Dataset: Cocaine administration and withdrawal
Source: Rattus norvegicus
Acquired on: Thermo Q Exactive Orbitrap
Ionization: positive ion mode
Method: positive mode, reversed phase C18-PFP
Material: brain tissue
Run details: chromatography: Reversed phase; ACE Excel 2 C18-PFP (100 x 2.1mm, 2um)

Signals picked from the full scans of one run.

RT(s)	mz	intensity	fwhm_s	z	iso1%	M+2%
211	350.2	3.4e4	2	-	-	-
211	218.0	8.9e4	7	-	-	-
211	719.6	7.5e4	3	1	32	26
211	718.6	4.4e4	3	-	-	-
211	673.8	3.4e4	2	-	-	-
212	696.3	1.3e5	2	-	-	-
212	719.3	6.3e4	5	-	-	-
212	366.2	6.3e4	3	-	-	-
212	348.7	5.9e4	2	-	-	-
212	710.8	5.6e4	3	-	-	-
212	685.9	4.4e4	3	1	62	-
212	194.3	4.3e4	5	-	-	-
212	340.3	3.6e4	2	-	-	-
212	859.5	3.3e4	4	-	-	-
212	329.3	4.2e4	8	-	-	-
212	681.5	3.3e4	3	-	-	-
212	973.1	3.3e4	1	-	-	-
213	390.3	1.2e5	3	1	25	10
213	416.3	7.8e4	2	-	-	-
213	817.9	4.7e4	3	-	-	-
213	399.4	3.2e4	2	-	-	-
213	389.3	1.5e5	2	-	-	-
213	916.4	5.5e4	3	-	-	-
213	970.7	5.4e4	3	-	-	-
213	209.2	3.6e4	5	-	-	-
213	261.2	3.6e4	3	-	-	-
213	824.5	8.8e4	4	-	-	-
213	208.2	5.1e4	5	-	-	-
213	814.9	3.5e4	2	-	-	-
214	687.5	4.9e4	5	1	65	-
214	714.0	4.6e4	4	1	46	-
214	774.7	4.6e4	3	-	-	-
214	814.6	5.0e4	3	-	-	-
214	496.5	3.9e4	2	-	-	-
215	204.2	1.5e5	2	-	-	-
215	343.3	9.1e4	2	-	-	-
215	306.2	8.0e4	2	1	28	15
215	971.4	3.8e4	5	1	66	-
215	344.3	3.7e4	3	-	-	-
215	810.8	3.2e4	2	-	-	-
